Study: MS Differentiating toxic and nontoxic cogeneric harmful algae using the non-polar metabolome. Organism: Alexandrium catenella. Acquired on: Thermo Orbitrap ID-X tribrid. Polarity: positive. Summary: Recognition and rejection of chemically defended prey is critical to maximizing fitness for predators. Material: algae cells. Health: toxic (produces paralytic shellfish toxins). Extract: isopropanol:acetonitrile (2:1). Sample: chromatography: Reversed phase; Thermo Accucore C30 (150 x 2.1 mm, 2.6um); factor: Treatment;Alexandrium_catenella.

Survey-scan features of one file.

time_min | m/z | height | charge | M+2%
7.35 | 955.750 | 7.3e5 | - | -
7.35 | 1563.143 | 5.9e5 | - | -
7.35 | 1766.351 | 4.7e5 | 1 | -
7.36 | 1785.397 | 3.4e6 | 1 | 87
7.36 | 922.786 | 2.4e6 | 1 | 23
7.36 | 1761.395 | 1.6e6 | 1 | -
7.36 | 935.809 | 9.3e5 | - | -
7.36 | 1510.153 | 9.3e5 | - | -
7.37 | 850.692 | 2.2e6 | 1 | -
7.37 | 903.727 | 9.6e5 | 1 | -
7.37 | 843.647 | 7.9e5 | 1 | -
7.38 | 936.823 | 1.6e6 | 1 | 26
7.38 | 750.661 | 1.3e6 | 1 | -
7.38 | 800.677 | 1.1e6 | 1 | -
7.38 | 1685.365 | 8.6e5 | 1 | 91
7.38 | 867.784 | 8.4e5 | - | -
7.38 | 1543.112 | 8.2e5 | 1 | 63
7.38 | 950.808 | 8.0e5 | - | -
7.38 | 1575.144 | 4.9e5 | - | -
7.38 | 808.703 | 4.8e5 | - | -
7.39 | 872.771 | 3.9e6 | 1 | 19
7.39 | 913.747 | 3.4e6 | - | -
7.39 | 978.870 | 2.8e6 | 1 | 24
7.39 | 887.732 | 1.9e6 | - | -
7.39 | 934.807 | 1.9e6 | 1 | -
7.39 | 816.708 | 1.8e6 | 1 | 27
7.39 | 793.632 | 1.7e6 | 1 | 21
7.39 | 952.854 | 1.1e6 | 1 | -
7.39 | 1447.158 | 9.3e5 | 1 | 52
7.39 | 1511.156 | 8.4e5 | 1 | -
7.39 | 1160.885 | 8.2e5 | 1 | -
7.39 | 1136.864 | 8.0e5 | 1 | 70
7.39 | 966.870 | 7.6e5 | - | -
7.39 | 1150.880 | 5.1e5 | 1 | -
7.40 | 478.389 | 3.3e6 | - | -
7.40 | 978.755 | 3.0e6 | 1 | 26
7.40 | 992.885 | 1.3e6 | 1 | -
7.40 | 1186.901 | 1.2e6 | 1 | 34
7.40 | 844.739 | 5.6e5 | - | -
7.41 | 1037.836 | 9.0e5 | - | -
7.41 | 868.739 | 7.6e5 | - | -
7.41 | 845.663 | 7.5e5 | - | -
7.41 | 1126.880 | 5.5e5 | - | -
7.42 | 842.714 | 4.4e6 | 1 | -
7.42 | 910.786 | 3.3e6 | 1 | -
7.42 | 919.758 | 3.1e6 | 1 | -
7.42 | 1505.014 | 2.4e6 | 1 | 48
7.42 | 956.791 | 2.3e6 | - | -
7.42 | 924.802 | 1.9e6 | 1 | -
7.42 | 946.785 | 1.7e6 | 1 | -
7.42 | 863.753 | 1.1e6 | - | -
7.42 | 1644.124 | 8.8e5 | 1 | 74
7.42 | 1662.368 | 7.7e5 | - | -
7.42 | 1113.868 | 5.5e5 | - | -
7.42 | 1768.367 | 4.9e5 | - | -
7.42 | 932.771 | 4.9e5 | - | -
7.43 | 938.781 | 2.4e6 | - | -
7.43 | 712.645 | 8.0e5 | - | -
7.43 | 1787.412 | 4.9e6 | 1 | 96
7.43 | 997.805 | 2.1e6 | - | -
7.43 | 889.769 | 8.7e5 | - | -
7.43 | 1379.381 | 5.1e5 | - | -
7.43 | 545.457 | 5.1e5 | - | -
7.43 | 1468.061 | 4.9e5 | - | -
7.44 | 1761.396 | 2.0e6 | 1 | -
7.44 | 173.449 | 2.0e6 | - | -
7.44 | 1307.016 | 1.9e6 | 1 | 46
7.44 | 957.795 | 1.8e6 | - | -
7.44 | 1869.402 | 1.2e6 | 1 | -
7.44 | 1217.388 | 1.1e6 | 1 | 59
7.44 | 1713.392 | 1.1e6 | 1 | -
7.44 | 982.786 | 1.1e6 | 1 | -
7.44 | 1819.385 | 1.1e6 | 1 | -
7.44 | 931.750 | 8.1e5 | - | -
7.44 | 1216.387 | 8.1e5 | - | -
7.44 | 1842.385 | 7.6e5 | - | -
7.45 | 595.472 | 1.4e6 | - | -
7.45 | 1785.397 | 1.3e6 | 1 | -
7.45 | 982.807 | 9.4e5 | 1 | -
7.45 | 1793.370 | 7.5e5 | - | -
7.45 | 1845.398 | 5.3e5 | - | -
7.45 | 932.588 | 4.8e5 | - | -
7.46 | 902.723 | 3.9e6 | 1 | 19
7.46 | 996.801 | 3.6e6 | - | -
7.46 | 866.781 | 3.1e6 | 1 | -
7.46 | 173.448 | 2.1e6 | - | -
7.46 | 1036.833 | 1.4e6 | - | -
7.46 | 1026.870 | 5.8e5 | - | -
7.46 | 1760.383 | 5.7e5 | - | -
7.47 | 928.739 | 4.6e6 | 1 | 16
7.47 | 826.692 | 3.3e6 | 1 | 12
7.47 | 852.708 | 2.8e6 | 1 | -
7.47 | 970.777 | 2.6e6 | - | -
7.47 | 988.824 | 2.3e6 | - | -
7.47 | 1018.786 | 1.9e6 | 1 | -
7.47 | 893.663 | 1.9e6 | 1 | -
7.47 | 1737.396 | 1.9e6 | 1 | 99
7.47 | 969.756 | 1.1e6 | - | -
7.47 | 1035.842 | 1.1e6 | - | -
7.47 | 981.765 | 1.0e6 | - | -
